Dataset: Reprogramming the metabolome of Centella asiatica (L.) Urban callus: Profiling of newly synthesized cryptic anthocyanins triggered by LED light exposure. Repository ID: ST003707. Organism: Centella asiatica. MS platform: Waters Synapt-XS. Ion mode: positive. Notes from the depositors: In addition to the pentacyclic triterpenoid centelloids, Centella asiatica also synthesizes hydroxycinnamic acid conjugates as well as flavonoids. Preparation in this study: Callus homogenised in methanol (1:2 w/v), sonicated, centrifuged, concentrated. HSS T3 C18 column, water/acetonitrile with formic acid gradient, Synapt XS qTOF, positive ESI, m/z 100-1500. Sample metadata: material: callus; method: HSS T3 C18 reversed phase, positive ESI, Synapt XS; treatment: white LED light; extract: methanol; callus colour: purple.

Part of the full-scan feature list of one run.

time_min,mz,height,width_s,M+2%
10.37,489.234,2.0e2,3,-
10.37,200.006,2.8e2,4,-
10.38,487.295,3.3e2,2,-
10.38,339.153,2.9e2,3,-
10.38,575.318,2.0e2,3,-
10.39,465.313,4.8e2,2,-
10.39,588.231,3.0e2,3,-
10.39,357.126,2.7e2,2,-
10.39,187.145,2.5e2,10,-
10.39,280.120,2.6e2,2,-
10.39,574.299,2.5e2,3,-
10.40,247.189,5.7e2,28,-
10.40,357.134,2.5e2,2,-
10.41,457.247,2.8e2,1,-
10.41,224.148,3.3e2,5,-
10.42,401.217,2.2e2,3,-
10.42,194.136,2.1e2,10,-
10.42,457.196,2.0e2,1,-
10.43,436.255,5.5e2,2,-
10.43,187.146,2.4e2,3,-
10.43,199.196,2.0e2,5,-
10.43,379.233,4.8e2,2,-
10.43,354.318,2.8e2,8,-
10.45,465.308,2.4e2,2,-
10.45,548.426,2.3e2,3,-
10.45,553.351,2.2e2,1,-
10.45,635.241,4.0e2,3,-
10.45,553.362,2.5e2,2,-
10.45,437.145,2.4e2,2,-
10.45,589.252,2.2e2,2,-
10.45,424.251,2.2e2,3,-
10.45,1250.444,2.2e2,2,-
10.45,369.115,2.1e2,3,-
10.46,618.207,4.1e2,1,-
10.46,1233.447,2.8e2,1,-
10.46,424.259,2.6e2,3,-
10.46,1255.367,2.2e2,3,31
10.46,186.074,2.0e2,1,-
10.46,639.188,6.7e2,3,-
10.46,423.133,4.6e2,3,-
10.46,1255.394,2.9e2,3,-
10.46,1255.414,2.2e2,3,-
10.46,287.253,2.4e2,2,-
10.46,1234.382,2.3e2,3,-
10.46,640.175,2.0e2,3,-
10.47,163.054,5.2e2,3,-
10.47,247.187,5.2e2,2,-
10.47,1233.415,4.2e2,3,-
10.47,467.332,2.9e2,1,-
10.47,287.245,2.2e2,3,-
10.47,361.157,5.2e2,3,-
10.47,305.261,2.0e2,2,-
10.48,489.313,2.8e2,3,-
10.48,293.235,2.2e2,3,-
10.48,229.161,1.9e2,2,-
10.48,280.126,2.4e2,3,-
10.49,325.140,3.1e2,2,-
10.49,467.325,2.2e2,1,-
10.50,398.205,4.6e2,2,-
10.50,224.146,2.9e2,2,-
10.50,321.100,2.3e2,3,-
10.50,441.213,5.3e2,3,-
10.50,249.135,3.2e2,3,-
10.50,436.260,2.4e2,2,-
10.51,368.226,4.3e2,1,-
10.51,295.121,2.1e2,1,-
10.51,574.307,2.1e2,2,-
10.51,373.178,2.4e2,2,-
10.52,543.198,5.1e2,2,-
10.52,280.119,2.8e2,1,-
10.52,343.203,4.8e2,3,-
10.52,187.146,2.3e2,1,-
10.53,247.188,5.5e2,2,-
10.53,527.214,4.8e2,3,-
10.53,200.008,2.9e2,7,-
10.53,522.264,3.9e2,3,-
10.53,429.215,2.1e2,4,-
10.53,235.189,1.9e2,3,-
10.53,527.223,5.6e2,3,-
10.53,343.199,3.9e2,2,-
10.54,455.267,6.0e2,3,-
10.54,325.136,4.0e2,1,-
10.54,475.177,3.7e2,3,-
10.54,429.209,2.3e2,3,-
10.54,573.214,4.8e2,3,-
10.54,343.152,3.1e2,2,-
10.55,613.207,4.7e2,3,-
10.55,591.233,3.2e2,2,-
10.55,608.241,2.5e2,3,-
10.56,249.084,4.0e2,2,-
10.56,354.317,3.3e2,12,-
10.56,443.226,3.1e2,3,-
10.56,293.235,2.0e2,7,-
10.56,552.323,2.0e2,3,-
10.57,573.297,5.0e2,3,-
10.57,290.113,4.1e2,2,-
10.57,389.154,2.6e2,2,-
10.57,497.152,2.0e2,2,-
10.57,479.150,2.8e2,2,-
10.57,497.161,2.1e2,2,-
10.57,236.103,1.9e2,3,-
10.57,315.172,2.0e2,2,-
10.58,567.113,3.0e2,3,-
10.58,405.117,4.7e2,3,-
10.58,562.160,2.7e2,3,-
10.58,567.126,2.3e2,2,-
10.59,580.384,2.1e2,2,-
10.59,295.125,2.1e2,3,-
10.59,574.314,2.0e2,4,-
10.59,398.158,2.5e2,2,-
10.59,199.199,2.2e2,4,-
10.59,321.103,3.8e2,3,-
10.60,575.415,2.0e2,1,-
10.60,592.450,2.8e2,3,-
10.60,597.395,2.4e2,2,-
10.60,313.134,2.4e2,3,-
10.60,531.199,2.4e2,2,-
10.60,575.428,2.1e2,2,-
10.61,391.232,2.7e2,3,-
10.61,473.311,2.0e2,3,-
10.62,547.231,5.7e2,2,-
10.62,501.183,3.5e2,3,-
10.62,325.137,2.6e2,3,-
10.63,429.214,2.1e2,2,-
10.63,547.224,6.2e2,3,-
10.63,200.009,2.3e2,8,-
10.64,224.148,3.2e2,10,-
10.64,553.336,6.2e2,3,-
10.64,575.318,4.4e2,3,-
10.64,553.326,4.7e2,2,-
10.66,592.453,2.1e2,2,-
10.66,174.143,2.1e2,12,-
10.66,280.122,3.0e2,8,-
10.67,339.111,2.0e2,1,-
10.70,460.229,6.8e2,1,-
10.70,460.214,5.2e2,2,-
10.70,474.237,5.9e2,2,-
10.70,432.152,2.8e2,2,-
10.71,844.346,2.9e2,3,-
10.71,413.180,3.7e2,2,-
10.71,727.222,3.6e2,2,-
10.71,678.283,3.3e2,2,-
10.71,273.086,3.3e2,2,-
10.71,501.199,3.1e2,2,-
10.71,638.241,2.9e2,2,-
10.71,502.237,2.2e2,3,-
10.71,227.128,2.0e2,2,-
10.71,709.202,1.9e2,2,-
10.72,547.230,6.1e2,2,-
10.72,213.060,5.9e2,2,-
10.72,501.186,2.7e2,3,-
10.72,539.212,2.4e2,3,-
10.72,293.102,2.2e2,2,-
10.72,358.128,2.1e2,2,-
10.72,638.251,2.0e2,2,-
10.72,358.115,2.0e2,2,-
10.72,844.308,1.9e2,2,-
10.72,443.121,6.8e2,2,-
10.72,553.335,5.5e2,3,-
10.72,843.399,3.8e2,3,21
10.72,844.325,2.2e2,2,-
10.72,189.109,6.9e2,3,-
10.72,745.238,5.2e2,2,-
10.72,661.259,3.3e2,2,-
10.72,643.248,3.3e2,2,-
10.72,291.112,2.9e2,3,-
10.73,255.125,4.0e2,3,-
10.73,791.336,3.4e2,3,-
10.73,452.149,3.7e2,2,-
10.73,246.587,3.4e2,3,-
10.73,388.223,6.0e2,2,-
10.73,410.240,3.4e2,4,-
10.73,636.471,2.9e2,3,-
10.73,223.118,2.8e2,2,-
10.73,575.309,2.5e2,4,-
10.73,575.331,2.1e2,3,-
10.74,193.067,3.8e2,2,-
10.74,428.173,2.4e2,3,-
10.75,415.197,2.6e2,2,-
10.75,445.189,3.3e2,2,-
10.75,280.119,2.2e2,5,-
10.75,575.320,2.2e2,2,-
10.76,557.336,3.3e2,1,-
10.77,199.198,2.1e2,2,-
10.77,194.136,2.0e2,3,-
10.77,351.121,2.7e2,1,-
10.77,224.148,3.2e2,6,-
10.77,354.316,3.0e2,9,-
10.78,331.236,5.4e2,2,-
10.80,429.267,2.5e2,2,-
10.80,321.108,2.2e2,2,-
10.80,308.096,2.7e2,2,-
10.81,599.232,5.4e2,3,-
10.81,321.102,3.6e2,2,-
10.81,428.170,2.1e2,3,-
10.81,327.112,2.0e2,2,-
10.81,517.207,2.2e2,2,-
10.81,428.180,2.0e2,3,-
10.82,325.136,5.1e2,3,-
10.82,1175.469,2.7e2,2,28
10.82,293.108,2.5e2,2,-
10.82,389.150,2.3e2,3,-
10.82,263.089,2.2e2,2,-
10.82,323.117,2.1e2,2,-
10.82,601.328,2.1e2,3,-
10.82,245.064,2.0e2,2,-
10.82,280.123,2.9e2,3,-
10.82,517.224,2.1e2,3,-
10.82,579.251,2.4e2,3,-
10.83,171.165,6.6e2,5,-
10.85,531.193,4.4e2,3,-
10.85,354.323,2.2e2,2,-
10.85,599.313,2.0e2,4,-
10.86,224.151,2.3e2,1,-
10.86,280.125,2.3e2,5,-
10.86,542.277,2.1e2,3,-
10.87,578.247,2.7e2,2,-
10.88,527.204,7.0e2,3,-
10.88,325.137,3.0e2,6,-
10.88,177.071,2.5e2,5,-
10.88,370.133,2.0e2,2,-
10.89,224.147,3.1e2,8,-
10.89,280.120,2.6e2,5,-
10.90,200.006,2.9e2,9,-
10.91,249.131,4.2e2,2,-
10.91,380.225,2.5e2,2,-
10.91,227.146,2.4e2,3,-
10.91,680.498,2.2e2,3,-
10.92,680.514,2.1e2,5,-
10.93,429.213,5.7e2,3,-
10.93,503.257,2.8e2,3,-
10.93,459.238,2.0e2,2,-
10.93,387.144,6.8e2,3,-
10.93,747.252,4.3e2,3,-
10.93,459.219,2.3e2,3,-
10.94,424.254,2.9e2,3,-
10.94,531.195,4.2e2,3,-
10.94,354.316,2.8e2,4,-
10.95,501.274,2.4e2,5,-
10.95,747.269,3.7e2,3,-
10.96,527.291,2.4e2,4,-
10.97,187.143,2.7e2,5,-
10.97,387.136,2.6e2,3,-
10.97,280.119,2.6e2,3,-
10.97,194.136,2.0e2,12,-
10.99,295.252,2.1e2,4,-
10.99,174.144,2.1e2,6,-
10.99,326.257,5.7e2,3,-
11.00,280.123,2.7e2,5,-
11.01,331.240,4.8e2,4,-
11.01,309.257,3.0e2,2,-
11.02,727.275,2.2e2,2,-
11.02,648.257,6.5e2,3,16
11.02,200.009,2.2e2,5,-
11.02,229.160,2.0e2,1,-
11.03,648.247,6.8e2,3,-
11.03,653.226,4.8e2,2,-
11.03,195.083,7.0e2,3,-
11.03,653.207,5.8e2,3,-
11.03,437.150,2.6e2,2,-
11.03,1283.413,2.1e2,2,-
11.04,224.149,3.0e2,8,-
11.04,187.144,2.1e2,6,-
11.05,432.272,2.5e2,3,-
11.05,280.118,2.7e2,2,-
11.05,432.282,2.0e2,2,-
11.06,539.357,2.3e2,3,-
11.07,354.318,3.2e2,8,-
11.07,336.041,2.4e2,1,-
11.07,395.770,2.3e2,3,-
11.07,336.027,3.4e2,1,-
11.07,459.224,2.6e2,2,-
11.07,531.184,2.4e2,4,-
11.07,338.035,2.2e2,2,-
11.09,432.284,2.2e2,4,-
11.10,557.334,3.6e2,1,-
11.10,171.165,3.6e2,14,-
11.11,194.139,2.1e2,2,-
11.11,611.355,2.0e2,4,-
11.12,631.266,3.7e2,3,-
11.12,631.249,3.5e2,3,-
11.12,647.285,3.4e2,3,-
11.12,187.141,2.2e2,2,-
11.13,280.124,2.5e2,4,-
11.14,199.201,2.6e2,7,-
11.14,369.127,2.4e2,3,-
11.14,599.321,3.1e2,3,-
11.14,714.437,2.0e2,1,-
11.14,599.334,3.2e2,3,-
11.14,387.140,2.3e2,5,-
11.15,224.151,3.0e2,1,-
11.15,521.168,2.3e2,2,-
11.15,516.220,2.0e2,1,-
11.15,369.135,2.1e2,3,-
11.17,647.294,2.2e2,3,-
11.19,611.358,4.2e2,3,-
11.21,288.206,5.6e2,2,-
11.22,271.178,5.1e2,2,-
11.22,354.315,3.8e2,5,-
11.22,200.007,2.1e2,6,-
11.23,417.792,2.2e2,2,-
11.23,194.134,2.1e2,3,-
11.25,544.174,3.1e2,3,-
11.25,601.188,5.2e2,3,-
11.25,359.275,2.2e2,5,-
11.26,224.150,2.8e2,5,-
11.26,199.197,2.0e2,13,-
11.26,667.427,3.4e2,6,-
11.28,602.178,2.3e2,2,-
11.28,599.329,2.3e2,3,-
11.28,456.241,2.2e2,3,-
11.28,187.143,2.0e2,3,-
11.30,224.151,3.1e2,3,-
11.30,439.819,2.0e2,1,-
11.30,439.803,2.0e2,3,-
11.30,461.174,3.4e2,4,-
11.31,461.188,3.6e2,4,-
11.31,194.136,2.3e2,7,-
11.31,540.157,3.0e2,2,-
11.31,540.151,3.0e2,3,-
11.31,354.320,2.7e2,5,-
11.32,562.135,2.2e2,2,-
11.32,174.144,2.0e2,2,-
11.34,601.337,2.6e2,7,-
11.35,200.006,1.9e2,6,-
11.35,421.246,3.9e2,2,-
11.35,295.255,2.3e2,4,-
11.35,444.219,2.2e2,2,-
11.36,438.273,7.0e2,2,-
11.36,601.328,2.9e2,4,-
11.37,277.242,2.1e2,3,-
11.38,194.133,2.0e2,2,-
11.38,461.826,2.0e2,3,-
11.38,311.250,2.0e2,9,-
11.39,199.196,2.0e2,3,-
11.39,488.094,2.2e2,2,-
11.39,493.057,2.1e2,2,-
11.39,187.148,2.3e2,3,-
11.40,491.055,3.8e2,2,-
11.40,224.151,3.5e2,3,-
11.41,432.282,2.3e2,7,-
11.41,667.412,2.0e2,4,-
11.42,354.318,3.1e2,5,-
11.42,280.125,2.7e2,2,-
11.43,337.195,5.3e2,2,-
11.43,332.236,4.1e2,2,-
11.47,483.838,2.4e2,3,-
11.48,220.201,2.1e2,1,-
11.48,354.324,2.9e2,2,-
11.49,354.310,3.1e2,2,-
11.49,165.131,2.0e2,2,-
11.50,343.147,2.0e2,3,-
11.51,325.137,4.8e2,3,-
11.52,599.324,2.3e2,3,-
11.53,229.164,2.1e2,3,-
11.55,432.274,3.0e2,2,-
11.56,199.195,2.0e2,5,-
11.56,224.150,3.2e2,8,-
11.56,611.363,2.1e2,3,-
11.57,200.009,2.0e2,3,-
11.58,187.144,3.2e2,12,-
11.59,359.271,2.2e2,10,-
11.60,174.147,2.4e2,3,-
11.60,194.135,2.3e2,16,-
11.62,381.222,4.1e2,1,-
11.62,376.269,3.2e2,3,-
11.63,1006.552,2.6e2,1,-
11.63,248.191,2.0e2,5,-
11.66,200.006,2.1e2,10,-
11.67,187.142,2.6e2,2,-
11.67,351.245,2.2e2,4,-
11.67,443.230,2.3e2,3,-
11.67,174.145,2.1e2,8,-
11.68,325.132,2.7e2,1,-
11.68,229.161,2.0e2,9,-
11.68,325.136,4.8e2,1,-
11.68,280.120,3.1e2,4,-
11.69,478.272,5.7e2,2,-
11.69,359.272,2.4e2,6,-
11.69,195.155,3.2e2,3,-
11.69,527.180,2.2e2,2,-
11.70,354.317,3.6e2,15,-
11.71,280.124,3.5e2,8,-
11.71,843.460,2.8e2,3,-
11.72,293.237,4.3e2,5,-
11.72,312.255,2.9e2,3,-
11.73,843.479,2.4e2,4,-
11.73,485.246,4.7e2,1,-
11.73,187.145,2.7e2,5,-
11.74,480.290,2.7e2,2,-
11.74,165.130,2.2e2,5,-
11.75,280.121,2.2e2,1,-
11.76,420.298,2.5e2,2,-
11.78,354.320,3.0e2,4,-
11.79,298.121,2.6e2,2,-
11.79,342.141,2.2e2,3,-
11.79,200.008,2.0e2,7,-
11.80,199.197,2.1e2,7,-
11.80,343.145,3.6e2,3,-
11.80,343.149,2.9e2,2,-
